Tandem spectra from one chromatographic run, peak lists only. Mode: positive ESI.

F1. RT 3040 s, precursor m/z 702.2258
149.0444 0.069
167.0546 0.042
184.0731 0.108
223.0638 0.433
224.0641 0.073
225.0440 0.055
226.9517 0.053
239.0942 0.024
266.9993 0.035
281.0508 0.142
282.0506 0.053
285.0098 0.083
297.0821 0.173
298.0829 0.055
299.0622 0.228
300.0625 0.056
301.0595 0.029
341.0177 0.117
342.0185 0.047
343.0127 0.024
355.0700 1.000
356.0708 0.306
357.0673 0.165
358.0686 0.043
359.0285 0.253
360.0282 0.072
361.0269 0.044
371.1020 0.375
372.1017 0.129
373.0979 0.081
374.0948 0.029
429.0884 0.242
430.0887 0.141
431.0875 0.077
445.1194 0.083
446.1219 0.024

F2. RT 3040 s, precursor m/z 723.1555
93.0721 0.087
107.0862 0.091
109.1048 0.091
120.9660 0.207
140.1786 0.083
146.9817 0.094
158.9675 0.083
164.0085 0.457
174.9410 0.087
179.1870 0.091
184.0731 0.935
185.0752 0.174
191.1789 0.083
203.1777 0.112
213.1551 0.087
226.9525 0.493
262.2591 0.083
279.2651 0.221
280.2676 0.094
294.9282 0.091
360.9575 0.091
361.2716 1.000
362.2832 0.116
362.9306 0.109
363.2892 0.109
364.2617 0.207
438.2921 0.141
446.8831 0.083
542.4935 0.101
561.5091 0.123
565.4864 0.098
583.5009 0.101
584.5200 0.098
667.4985 0.120
668.4921 0.123
682.4839 0.141

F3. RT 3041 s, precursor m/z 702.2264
149.0448 0.049
167.0550 0.030
184.0732 0.112
207.0315 0.027
223.0635 0.371
224.0638 0.083
225.0460 0.039
226.9514 0.046
266.9986 0.034
281.0515 0.107
282.0507 0.035
285.0091 0.084
297.0819 0.146
298.0826 0.042
299.0616 0.244
300.0627 0.053
301.0581 0.031
341.0164 0.100
342.0182 0.025
355.0701 1.000
356.0701 0.277
357.0671 0.175
358.0671 0.024
359.0278 0.250
360.0285 0.078
361.0258 0.050
371.1007 0.350
372.1014 0.133
373.0946 0.069
374.0917 0.035
429.0883 0.298
430.0893 0.106
431.0866 0.085
432.0876 0.022
445.1182 0.103
446.1199 0.028

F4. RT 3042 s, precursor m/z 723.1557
95.0881 0.083
109.1026 0.083
133.0980 0.116
134.1038 0.079
135.1183 0.076
141.0531 0.073
145.9938 0.070
146.9841 0.142
164.0077 0.162
166.0094 0.073
171.1045 0.070
184.0732 1.000
185.0768 0.146
189.1280 0.070
189.1701 0.099
201.1691 0.159
204.1806 0.073
221.2414 0.073
226.9496 0.258
242.9246 0.073
279.2645 0.126
294.9423 0.116
340.2943 0.073
361.2724 0.513
362.2753 0.146
362.9269 0.169
364.2599 0.295
365.2735 0.070
380.9164 0.089
484.2848 0.076
542.5086 0.139
583.5161 0.093
667.4715 0.106
668.5023 0.099
681.4813 0.166
682.4755 0.103

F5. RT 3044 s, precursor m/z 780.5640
94.0643 0.075
146.9818 0.307
147.9862 0.071
148.9892 0.045
155.1450 0.048
164.0070 0.063
184.0737 1.000
185.0723 0.101
226.9527 0.086
242.9248 0.081
244.9306 0.043
337.2712 0.123
339.2959 0.051
356.2850 0.061
361.2741 0.128
362.9245 0.080
378.8927 0.056
387.2907 0.228
388.2874 0.095
389.2960 0.066
430.9093 0.048
469.0910 0.047
543.1177 0.063
561.5154 0.063
575.4968 0.053
576.5081 0.060
577.5157 0.050
597.4866 0.234
599.4895 0.051
639.5611 0.053
721.4722 0.198
722.4879 0.060
722.5456 0.090
723.4907 0.066
725.5034 0.110
778.5817 0.050

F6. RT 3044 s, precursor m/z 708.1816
149.0457 0.039
184.0731 1.000
185.0742 0.051
223.0632 0.135
224.0665 0.070
225.0601 0.123
226.0641 0.046
281.0495 0.049
283.0490 0.040
297.0802 0.074
298.0829 0.040
299.0712 0.061
300.0614 0.074
301.0600 0.089
343.0176 0.045
344.0127 0.040
355.0712 0.215
356.0703 0.175
357.0681 0.261
358.0670 0.181
359.0299 0.091
359.0645 0.061
360.0253 0.055
361.0275 0.102
362.0286 0.042
363.0238 0.038
371.0998 0.083
372.1028 0.078
373.0984 0.133
374.0976 0.101
375.1010 0.042
430.0939 0.107
431.0858 0.115
432.0858 0.141
433.0843 0.060
448.1149 0.041

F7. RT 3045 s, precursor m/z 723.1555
55.0399 0.086
97.1024 0.098
105.0730 0.086
107.0824 0.117
121.1031 0.168
145.9964 0.117
149.1339 0.164
157.1026 0.094
164.0082 0.297
165.0009 0.102
169.2141 0.098
173.1339 0.102
178.1559 0.098
184.0732 0.812
187.0837 0.090
203.1800 0.219
226.9525 0.430
269.2210 0.094
279.2629 0.438
294.9392 0.172
330.2785 0.145
361.2721 1.000
362.2746 0.227
362.9244 0.125
364.2594 0.254
417.2446 0.156
543.4869 0.133
544.5114 0.125
578.5196 0.105
583.5132 0.301
584.5313 0.090
667.4693 0.137
668.4969 0.121
669.4477 0.156
681.4845 0.121
721.5845 0.098

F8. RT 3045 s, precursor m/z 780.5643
95.0853 0.045
145.9964 0.043
146.9814 0.539
158.9671 0.045
162.9541 0.068
164.0071 0.055
164.9952 0.045
173.1348 0.052
184.0730 1.000
185.0736 0.143
203.1821 0.058
226.9542 0.078
242.9218 0.068
285.0427 0.045
333.3152 0.043
337.2771 0.060
356.2928 0.048
361.2696 0.148
362.9265 0.082
387.2891 0.227
388.2944 0.092
389.3112 0.080
418.3151 0.095
430.9114 0.045
576.5116 0.075
597.4824 0.088
598.4872 0.057
599.4999 0.077
601.5257 0.098
721.4779 0.213
722.4884 0.065
722.5541 0.052
723.4859 0.055
724.4886 0.115
734.5012 0.047
780.5527 0.155

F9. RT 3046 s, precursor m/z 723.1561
107.0854 0.108
120.9667 0.132
123.1179 0.067
135.1166 0.100
145.9942 0.100
146.9782 0.116
147.1204 0.065
149.1333 0.116
158.0943 0.089
164.0063 0.221
166.0917 0.065
184.0727 1.000
185.0750 0.226
203.1799 0.081
204.0873 0.073
226.9541 0.183
243.9488 0.065
262.0824 0.065
269.2285 0.084
279.2676 0.156
319.8924 0.076
361.2734 0.615
362.2820 0.197
362.9238 0.119
363.2817 0.065
364.2613 0.197
441.2441 0.073
579.5279 0.089
583.5178 0.065
590.2519 0.065
666.4886 0.140
667.4841 0.078
668.4918 0.124
681.4751 0.224
685.4319 0.078
723.1484 0.218

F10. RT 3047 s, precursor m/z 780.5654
107.0844 0.038
109.1014 0.050
124.0173 0.038
146.9811 0.268
158.9587 0.054
164.0066 0.050
184.0728 1.000
226.9522 0.096
254.9445 0.046
337.2686 0.102
361.2741 0.142
362.2788 0.099
362.9287 0.086
387.2909 0.264
388.2951 0.073
389.2959 0.072
392.2906 0.078
430.9167 0.070
524.3176 0.053
575.5079 0.081
577.5040 0.051
597.4919 0.118
598.4946 0.089
599.4944 0.045
601.5116 0.051
602.5161 0.057
641.5948 0.043
720.5065 0.045
720.5521 0.051
721.4772 0.184
722.4752 0.064
723.4899 0.073
725.5225 0.083
726.5329 0.054
754.5255 0.053
780.5569 0.257

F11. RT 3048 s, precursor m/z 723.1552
95.0505 0.083
117.0669 0.087
120.9655 0.119
125.0046 0.101
129.0537 0.076
145.1032 0.134
146.9814 0.141
147.1145 0.083
163.1480 0.094
163.9184 0.087
164.0051 0.184
184.0729 1.000
185.0762 0.336
187.1486 0.108
203.1809 0.202
226.9512 0.440
264.2653 0.087
279.2727 0.394
280.2692 0.227
283.2567 0.079
287.2324 0.083
358.0591 0.083
361.2713 0.949
362.2790 0.188
364.2582 0.144
438.3030 0.181
542.4936 0.079
584.5350 0.101
590.3582 0.087
666.4794 0.116
667.4717 0.079
668.5080 0.202
669.4321 0.112
681.4846 0.083
685.4216 0.152
723.1515 0.300

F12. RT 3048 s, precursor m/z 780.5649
124.9987 0.060
146.9809 0.380
147.1171 0.041
147.9825 0.055
148.9870 0.043
158.9642 0.070
162.9592 0.043
165.0888 0.044
184.0734 1.000
185.0774 0.061
186.0731 0.060
187.1432 0.041
226.9512 0.066
307.2968 0.056
337.2778 0.083
338.2819 0.073
361.2739 0.177
362.9292 0.051
378.8906 0.046
387.2882 0.119
388.2934 0.094
392.2912 0.085
430.9176 0.077
576.5147 0.072
597.4897 0.118
598.4891 0.101
599.4966 0.090
600.4929 0.055
601.5262 0.065
721.4751 0.172
722.4741 0.089
722.5344 0.046
723.4985 0.114
725.4998 0.056
754.5274 0.046
778.5616 0.094

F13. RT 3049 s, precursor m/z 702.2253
147.0638 0.031
149.0441 0.077
167.0543 0.047
184.0731 0.252
207.0312 0.036
223.0634 0.412
224.0650 0.098
225.0439 0.046
226.9507 0.076
266.9985 0.033
281.0504 0.138
285.0085 0.098
297.0820 0.186
298.0835 0.050
299.0616 0.261
300.0630 0.067
301.0585 0.031
339.2875 0.047
341.0180 0.091
343.0121 0.029
355.0706 1.000
356.0695 0.264
357.0664 0.178
358.0657 0.055
359.0277 0.233
360.0281 0.106
361.0248 0.038
371.1008 0.397
372.1019 0.162
373.0972 0.073
429.0887 0.259
430.0891 0.135
431.0858 0.057
432.0844 0.032
445.1203 0.061
446.1187 0.043

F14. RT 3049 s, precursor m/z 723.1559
104.1088 0.076
121.0506 0.076
129.0534 0.066
133.0843 0.066
143.0865 0.073
146.9817 0.085
147.1169 0.066
152.1559 0.088
158.9629 0.133
164.0078 0.154
165.0120 0.069
182.0165 0.069
184.0733 1.000
185.0757 0.221
187.1430 0.066
199.1516 0.115
203.1781 0.299
226.9527 0.154
262.2689 0.085
269.2246 0.130
305.2776 0.073
317.7090 0.073
317.9053 0.088
339.2905 0.085
361.2751 0.656
362.2727 0.148
362.9200 0.133
364.2656 0.109
385.8882 0.079
438.2968 0.085
453.8678 0.073
485.2728 0.076
561.5200 0.091
668.4509 0.112
668.4999 0.284
681.4838 0.136

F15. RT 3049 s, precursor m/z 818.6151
93.0663 0.037
98.9863 0.043
99.0437 0.035
121.1075 0.032
146.9828 0.072
150.0152 0.038
168.9581 0.030
175.1041 0.030
184.0725 1.000
185.0770 0.072
186.0793 0.050
226.9538 0.043
333.3123 0.032
398.2885 0.030
401.9313 0.049
613.5500 0.040
614.5581 0.043
635.5374 0.096
722.4954 0.037
723.5325 0.030
753.5886 0.079
754.5736 0.037
756.5164 0.041
758.5399 0.047
759.5253 0.216
760.5413 0.075
761.5108 0.046
762.5764 0.053
763.5554 0.053
768.5394 0.030
780.5284 0.030
808.5659 0.035
810.5864 0.040
814.7397 0.030
816.5806 0.052
818.6037 0.259

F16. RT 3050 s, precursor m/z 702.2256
149.0443 0.089
167.0549 0.057
184.0728 0.374
223.0636 0.409
224.0647 0.058
225.0430 0.104
226.9517 0.060
266.9969 0.030
281.0507 0.120
282.0517 0.038
283.0534 0.029
285.0082 0.089
297.0826 0.131
298.0807 0.072
299.0621 0.288
300.0625 0.063
301.0582 0.031
339.2902 0.057
341.0175 0.116
355.0698 1.000
356.0702 0.379
357.0671 0.251
358.0654 0.030
359.0283 0.313
360.0281 0.095
361.0247 0.048
371.1016 0.453
372.1012 0.138
373.0973 0.113
415.0338 0.045
429.0889 0.271
430.0885 0.123
431.0855 0.071
432.0870 0.033
445.1194 0.074
446.1201 0.044

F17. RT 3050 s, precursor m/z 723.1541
121.1014 0.061
131.0804 0.109
164.0072 0.189
169.1727 0.056
175.1147 0.061
182.0165 0.056
184.0736 1.000
185.0771 0.227
186.0806 0.136
201.1609 0.061
206.1344 0.056
213.1650 0.058
226.9502 0.220
237.2215 0.086
239.2453 0.061
244.9246 0.058
266.2862 0.063
269.2325 0.114
279.2668 0.101
295.2460 0.068
317.9081 0.081
330.2801 0.073
361.2738 0.460
362.2773 0.227
362.9253 0.083
364.2589 0.174
441.2275 0.078
542.5073 0.068
544.5016 0.099
545.4559 0.071
579.5126 0.076
605.9071 0.056
666.4882 0.131
668.5032 0.104
681.4815 0.063
682.4907 0.093

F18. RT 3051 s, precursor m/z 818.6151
104.1067 0.043
113.0947 0.040
125.1356 0.038
146.9827 0.128
164.0099 0.042
164.9891 0.043
167.1900 0.049
183.8962 0.053
184.0729 1.000
185.0777 0.097
186.0764 0.061
188.0771 0.040
194.1566 0.042
216.9219 0.042
226.9499 0.065
258.8831 0.040
322.2826 0.038
329.0023 0.042
330.2404 0.038
352.8898 0.038
367.1408 0.038
430.9102 0.038
528.3699 0.038
554.3420 0.038
613.5432 0.097
616.5634 0.055
635.5201 0.038
753.5851 0.075
754.5522 0.067
758.5046 0.071
759.5355 0.202
760.5471 0.121
762.5897 0.040
814.6075 0.045
815.5742 0.040
818.6034 0.229

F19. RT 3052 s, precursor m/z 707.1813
167.0531 0.034
184.0735 1.000
185.0764 0.130
223.0627 0.129
224.0638 0.070
225.0608 0.104
226.9526 0.047
281.0479 0.087
282.0508 0.040
283.0490 0.032
285.0057 0.035
297.0829 0.053
298.0803 0.050
299.0642 0.062
300.0625 0.057
301.0578 0.041
341.0179 0.046
342.0183 0.038
355.0694 0.270
356.0699 0.196
357.0677 0.391
358.0660 0.110
359.0279 0.056
359.0677 0.043
360.0303 0.074
361.0239 0.091
371.1018 0.095
372.0978 0.105
373.0972 0.128
374.0947 0.051
429.0845 0.070
430.0905 0.080
431.0868 0.118
432.0872 0.072
433.0807 0.038
447.1201 0.032

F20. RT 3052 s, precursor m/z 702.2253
149.0443 0.108
167.0545 0.051
184.0734 0.248
223.0633 0.379
224.0642 0.090
225.0453 0.082
226.0415 0.037
226.9509 0.075
266.9978 0.036
281.0504 0.111
285.0099 0.078
297.0817 0.149
298.0830 0.054
299.0626 0.224
300.0625 0.062
301.0591 0.031
339.2880 0.052
341.0179 0.079
342.0172 0.043
343.0129 0.038
355.0708 1.000
356.0704 0.303
357.0675 0.165
358.0687 0.057
359.0280 0.358
360.0283 0.075
361.0268 0.058
371.1006 0.410
372.1018 0.146
373.0951 0.075
374.0879 0.030
429.0886 0.310
430.0887 0.145
431.0863 0.079
445.1202 0.057
447.1198 0.030

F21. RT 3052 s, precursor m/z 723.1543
107.0835 0.081
121.0997 0.158
131.0849 0.096
133.0934 0.081
134.1045 0.085
146.9781 0.085
147.1178 0.085
158.9628 0.112
159.1194 0.112
164.0079 0.231
184.0721 1.000
185.0737 0.154
203.1757 0.215
226.9480 0.250
239.9561 0.085
269.2283 0.104
271.2404 0.081
279.2672 0.131
280.2722 0.177
285.2172 0.081
294.9316 0.081
361.2692 0.900
362.2751 0.177
363.2854 0.146
364.2550 0.135
404.9142 0.096
472.9185 0.100
521.5097 0.088
541.1090 0.081
579.5267 0.108
590.3671 0.092
666.4767 0.085
667.4826 0.154
668.4893 0.108
681.4855 0.208
723.1524 0.161

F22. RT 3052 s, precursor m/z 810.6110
146.9811 0.127
162.9568 0.010
164.9916 0.010
173.1104 0.012
183.0990 0.011
184.0735 1.000
185.0761 0.113
226.9499 0.034
259.9301 0.011
362.9225 0.018
364.9345 0.011
378.8987 0.011
430.9147 0.011
469.8624 0.012
624.5143 0.015
625.5223 0.014
627.5249 0.057
628.5465 0.028
740.5558 0.018
751.5272 0.073
752.5234 0.025
753.5281 0.013
755.5017 0.016
808.5786 0.014

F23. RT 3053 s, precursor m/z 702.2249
149.0433 0.061
184.0731 0.664
185.0764 0.037
207.0305 0.053
223.0629 0.387
224.0646 0.119
225.0436 0.105
226.0434 0.041
226.9507 0.068
281.0502 0.119
285.0114 0.124
297.0820 0.230
298.0830 0.068
299.0623 0.244
300.0635 0.138
301.0587 0.054
339.2885 0.117
340.2899 0.037
341.0175 0.112
343.0188 0.043
355.0693 1.000
356.0693 0.642
357.0677 0.217
358.0674 0.054
359.0283 0.326
360.0293 0.152
361.0234 0.097
362.9197 0.051
371.1002 0.422
372.1008 0.190
373.0912 0.107
429.0872 0.317
430.0896 0.140
431.0891 0.059
445.1195 0.111
446.1223 0.042

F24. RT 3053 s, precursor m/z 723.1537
99.0812 0.058
104.1209 0.058
105.0704 0.058
120.9665 0.113
123.1163 0.061
129.0510 0.069
135.1171 0.058
146.9795 0.152
164.0066 0.196
184.0731 1.000
185.0770 0.157
186.0713 0.077
197.1152 0.086
201.1608 0.064
203.1767 0.064
226.9524 0.077
279.2634 0.210
287.2353 0.086
305.2739 0.058
317.9047 0.058
321.2339 0.061
336.9396 0.061
339.2916 0.094
357.8855 0.058
359.2596 0.069
361.2745 0.475
362.2741 0.218
363.2496 0.069
363.2624 0.061
364.2587 0.202
365.2421 0.064
542.4865 0.086
668.5027 0.072
683.5010 0.069
720.5616 0.069
723.1542 0.124

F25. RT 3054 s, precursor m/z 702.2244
147.0648 0.036
149.0456 0.076
167.0562 0.057
184.0734 0.798
207.0313 0.042
223.0631 0.537
224.0640 0.076
225.0446 0.086
226.9511 0.114
239.0928 0.040
281.0515 0.162
282.0518 0.037
283.0468 0.049
285.0102 0.082
297.0813 0.204
298.0805 0.051
299.0622 0.332
300.0620 0.090
301.0616 0.042
339.2867 0.128
340.2916 0.040
341.0164 0.133
355.0703 1.000
356.0685 0.378
357.0658 0.221
358.0700 0.049
359.0269 0.318
360.0268 0.093
361.0301 0.112
371.1009 0.446
372.0999 0.183
373.0967 0.112
429.0886 0.365
430.0895 0.123
431.0879 0.079
445.1176 0.108

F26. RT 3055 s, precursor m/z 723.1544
95.0872 0.062
120.9653 0.115
131.0850 0.056
147.1193 0.064
159.1101 0.059
164.0091 0.103
173.1365 0.056
184.0733 1.000
185.0773 0.187
186.0776 0.167
199.1470 0.059
201.1581 0.067
221.2003 0.056
226.9510 0.097
261.2506 0.056
279.2703 0.079
285.0461 0.062
287.2383 0.069
329.2475 0.059
337.2756 0.072
359.3465 0.064
361.2731 0.713
362.2755 0.154
364.2554 0.254
365.2776 0.059
379.9126 0.056
522.2461 0.059
536.5080 0.062
544.5018 0.064
583.5137 0.092
584.5035 0.067
666.4717 0.090
667.4912 0.069
668.4799 0.085
682.4882 0.090
719.5808 0.069

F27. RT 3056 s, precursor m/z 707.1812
125.0000 0.023
167.0558 0.021
184.0734 1.000
185.0756 0.087
186.0751 0.017
223.0651 0.096
224.0644 0.044
225.0540 0.021
226.9531 0.028
281.0511 0.023
283.0463 0.025
285.0085 0.030
297.0833 0.026
298.0787 0.019
299.0632 0.042
300.0596 0.042
301.0583 0.044
339.2946 0.029
341.0138 0.017
342.0129 0.021
343.0180 0.032
355.0709 0.123
356.0698 0.130
357.0681 0.155
358.0660 0.026
359.0285 0.042
359.0653 0.019
360.0309 0.027
361.0257 0.045
371.1013 0.072
372.1012 0.033
373.0974 0.061
374.0980 0.023
429.0875 0.028
430.0835 0.026
431.0872 0.052

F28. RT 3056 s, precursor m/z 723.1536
91.0520 0.062
95.0853 0.077
97.0672 0.057
105.0726 0.065
121.0979 0.065
125.0005 0.112
129.0545 0.060
131.0873 0.077
135.1156 0.090
146.9820 0.057
164.0062 0.062
164.9891 0.055
174.1427 0.072
175.1504 0.072
183.0749 0.067
184.0738 1.000
185.0751 0.292
186.0782 0.155
186.1327 0.080
203.1767 0.097
226.9519 0.137
239.2392 0.062
279.2711 0.090
306.9021 0.085
310.1358 0.062
361.0787 0.060
361.2735 0.748
362.2750 0.212
364.2609 0.112
365.2647 0.092
411.8369 0.057
666.4567 0.065
668.4891 0.060
681.4810 0.057
685.4401 0.062
723.1489 0.165

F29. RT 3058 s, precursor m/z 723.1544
98.9844 0.044
105.0705 0.048
107.0854 0.050
117.0722 0.048
125.0001 0.048
126.0045 0.044
129.0535 0.044
139.1074 0.046
149.0938 0.079
156.0778 0.056
163.1124 0.048
163.1517 0.046
164.0121 0.056
164.9891 0.046
184.0738 1.000
185.0750 0.195
186.0794 0.073
191.1378 0.046
201.1666 0.079
203.1805 0.073
205.1537 0.052
226.9518 0.185
269.2251 0.125
270.2297 0.071
279.2686 0.104
337.2905 0.046
359.3053 0.046
361.2726 0.466
362.2756 0.129
362.9019 0.050
364.2632 0.154
365.2627 0.060
420.2636 0.048
421.3036 0.048
543.4892 0.058
590.3483 0.048

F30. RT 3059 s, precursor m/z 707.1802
124.9994 0.019
149.0432 0.018
167.0532 0.023
184.0736 1.000
185.0756 0.065
186.0750 0.016
223.0632 0.049
224.0618 0.035
225.0562 0.015
281.0516 0.016
282.0513 0.017
285.0091 0.024
286.0117 0.024
287.0121 0.017
297.0794 0.025
299.0670 0.021
300.0643 0.031
301.0626 0.029
340.2909 0.017
341.0193 0.016
355.0696 0.070
356.0718 0.086
357.0710 0.078
358.0671 0.053
359.0273 0.020
360.0265 0.022
361.0266 0.025
371.1039 0.040
372.1013 0.027
373.0969 0.040
429.0815 0.016
430.0880 0.019
431.0875 0.044
432.0867 0.032
447.1129 0.020
707.1716 0.321

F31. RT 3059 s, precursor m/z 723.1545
121.0980 0.052
123.1155 0.082
149.1009 0.050
150.0200 0.052
151.0421 0.057
151.0738 0.052
157.1002 0.095
159.1163 0.057
160.9763 0.070
164.0097 0.114
169.1959 0.050
175.1146 0.050
184.0723 1.000
185.0750 0.245
186.0741 0.075
187.0777 0.055
191.1734 0.050
203.1779 0.086
226.9544 0.070
261.2652 0.064
269.2293 0.055
270.2295 0.050
279.2692 0.141
284.9151 0.057
288.9270 0.109
296.8776 0.059
361.2732 0.498
362.2825 0.077
364.2603 0.100
365.2651 0.068
447.8882 0.055
484.2769 0.057
549.5029 0.052
666.4762 0.073
720.5924 0.091
723.1545 0.159

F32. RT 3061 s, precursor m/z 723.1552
97.0632 0.066
117.0664 0.064
119.0883 0.064
122.1072 0.056
124.0149 0.069
135.1162 0.095
146.9843 0.054
164.0105 0.072
169.0795 0.056
171.0968 0.054
177.1684 0.054
184.0726 1.000
184.1038 0.072
185.0769 0.381
186.0742 0.087
197.2269 0.074
201.1608 0.059
216.1523 0.061
226.9491 0.151
269.2225 0.087
270.7199 0.061
279.2690 0.105
284.2912 0.074
285.9395 0.056
288.9168 0.092
298.8608 0.056
361.2732 0.693
362.2735 0.164
363.2918 0.077
364.2607 0.199
384.8147 0.056
578.5050 0.064
583.5051 0.074
584.5040 0.074
668.4890 0.107
720.4817 0.056

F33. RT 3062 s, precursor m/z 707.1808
125.0005 0.024
184.0734 1.000
185.0755 0.079
223.0635 0.042
224.0633 0.016
226.0448 0.015
226.9523 0.014
239.0915 0.013
266.9995 0.016
281.0488 0.027
285.0173 0.017
287.0006 0.015
298.0838 0.014
299.0659 0.045
300.0619 0.027
301.0586 0.014
306.8949 0.024
339.2858 0.016
340.2881 0.014
343.0160 0.014
355.0702 0.068
356.0712 0.066
357.0722 0.052
358.0699 0.021
360.0267 0.019
360.0554 0.015
361.0294 0.016
362.0279 0.023
371.1060 0.018
373.1013 0.029
374.1011 0.018
429.0909 0.016
430.0885 0.024
431.0923 0.034
432.0831 0.021
433.0788 0.014

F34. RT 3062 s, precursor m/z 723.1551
58.9798 0.060
104.1026 0.060
105.0684 0.055
117.0850 0.060
119.0864 0.073
123.1191 0.091
125.8505 0.055
126.0022 0.063
149.0936 0.058
151.1447 0.063
152.1607 0.055
164.0060 0.055
171.1202 0.065
184.0391 0.060
184.0729 1.000
185.0755 0.325
186.0771 0.108
201.1637 0.055
203.1790 0.098
213.1609 0.091
226.9499 0.154
228.1826 0.060
238.8978 0.055
241.1927 0.065
279.2712 0.076
288.9267 0.118
361.2740 0.466
361.3505 0.058
362.2751 0.184
364.2603 0.176
365.2713 0.113
542.4963 0.058
610.9236 0.063
668.5017 0.063
719.5456 0.076
720.5779 0.091

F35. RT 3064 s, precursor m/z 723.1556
95.0833 0.051
97.1004 0.058
105.0695 0.063
125.0044 0.053
131.0849 0.051
135.0779 0.051
135.1243 0.060
137.1306 0.092
150.1004 0.051
164.0088 0.106
175.1488 0.053
184.0724 1.000
185.0771 0.318
185.1087 0.055
185.1303 0.053
186.0792 0.169
189.1610 0.053
203.1804 0.075
207.0545 0.058
213.1649 0.070
226.9516 0.092
232.9038 0.051
240.9087 0.055
264.2675 0.051
266.9679 0.060
279.2630 0.053
287.2417 0.094
306.8929 0.080
308.8869 0.063
361.2724 0.472
362.2788 0.159
364.2624 0.128
365.2613 0.089
483.3737 0.053
583.5169 0.058
600.2531 0.053

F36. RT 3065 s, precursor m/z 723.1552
98.1020 0.075
103.0565 0.062
104.1066 0.072
105.0712 0.146
120.9674 0.093
124.9954 0.109
129.0510 0.075
135.1217 0.062
137.8485 0.062
141.1688 0.075
146.9826 0.069
181.1249 0.069
184.0737 1.000
184.7760 0.069
185.0759 0.290
189.1308 0.065
201.2284 0.065
203.1876 0.075
204.9627 0.069
226.9509 0.097
227.2014 0.065
228.1884 0.075
266.2795 0.109
269.2287 0.078
286.2367 0.065
287.2284 0.062
306.2054 0.087
306.8963 0.065
360.2815 0.075
361.2756 0.623
362.2760 0.115
363.2708 0.065
364.2624 0.156
427.2697 0.075
667.5051 0.065
723.1472 0.455

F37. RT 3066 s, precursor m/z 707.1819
88.9470 0.014
125.0004 0.019
184.0736 1.000
185.0763 0.103
186.0779 0.019
223.0608 0.034
224.0630 0.028
225.0566 0.019
226.0453 0.014
261.0336 0.021
269.0039 0.014
281.0469 0.026
282.0545 0.017
283.0447 0.020
285.0067 0.042
288.9210 0.030
297.0788 0.032
299.0632 0.036
300.0593 0.028
340.2932 0.033
341.3053 0.015
355.0702 0.056
356.0708 0.054
357.0659 0.055
358.0715 0.029
360.0274 0.023
361.0173 0.030
361.0263 0.037
363.0225 0.018
371.0983 0.023
372.0995 0.023
373.0963 0.015
402.6885 0.016
429.0975 0.018
431.0927 0.015
684.5717 0.014

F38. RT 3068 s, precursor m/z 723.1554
95.0910 0.108
109.1028 0.100
117.0893 0.079
118.0789 0.108
121.1031 0.082
123.1199 0.090
129.0488 0.075
133.1003 0.075
134.0976 0.075
139.9032 0.075
147.1169 0.093
157.0975 0.079
163.1554 0.075
164.0099 0.079
184.0727 1.000
185.0746 0.344
185.1333 0.079
203.1801 0.168
215.1787 0.079
220.9282 0.183
266.2864 0.097
269.2368 0.161
279.2663 0.283
287.2285 0.097
288.9234 0.079
322.8680 0.079
332.0237 0.079
361.2755 0.677
362.2749 0.183
363.2880 0.118
364.2617 0.111
454.9168 0.086
461.2015 0.086
479.3519 0.082
583.5167 0.168
584.4930 0.097

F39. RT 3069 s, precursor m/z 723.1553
70.0787 0.057
75.9919 0.057
119.0825 0.054
120.9652 0.052
121.1052 0.057
125.0043 0.057
137.0955 0.062
157.0726 0.072
163.1470 0.093
164.0092 0.075
174.9383 0.057
184.0734 1.000
185.0085 0.054
185.0779 0.283
186.0770 0.088
203.1832 0.147
204.1798 0.052
226.9484 0.072
266.2931 0.052
279.2645 0.093
297.2166 0.052
302.8540 0.052
344.8019 0.054
359.2530 0.124
361.2738 0.340
362.2792 0.178
363.2756 0.090
364.2565 0.144
371.0479 0.057
373.2839 0.057
387.2403 0.054
428.8945 0.062
475.9538 0.067
523.4543 0.057
542.4831 0.080
544.3091 0.059

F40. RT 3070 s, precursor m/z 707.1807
101.0401 0.012
104.1087 0.021
125.0014 0.029
136.1173 0.014
184.0737 1.000
185.0753 0.093
186.0770 0.023
205.1876 0.013
207.0323 0.014
223.0634 0.036
224.0661 0.029
226.0462 0.015
226.9505 0.014
227.2045 0.014
239.0945 0.014
281.0498 0.026
288.9214 0.061
298.0862 0.021
299.0700 0.016
314.2841 0.015
339.2848 0.042
340.2930 0.013
350.8892 0.014
355.0724 0.028
356.0682 0.025
357.0667 0.040
358.0704 0.020
361.0312 0.036
365.2604 0.016
371.0995 0.013
372.0926 0.015
374.0992 0.017
417.0276 0.018
429.0856 0.018
431.0820 0.030
432.0844 0.013

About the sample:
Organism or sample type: Homo sapiens
MS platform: maXis
Clinical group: cystic fibrosis
Material: sputum
Method: maXis instrument, HPLC
Project: CF sputum HPLC CF v non-CF maxis
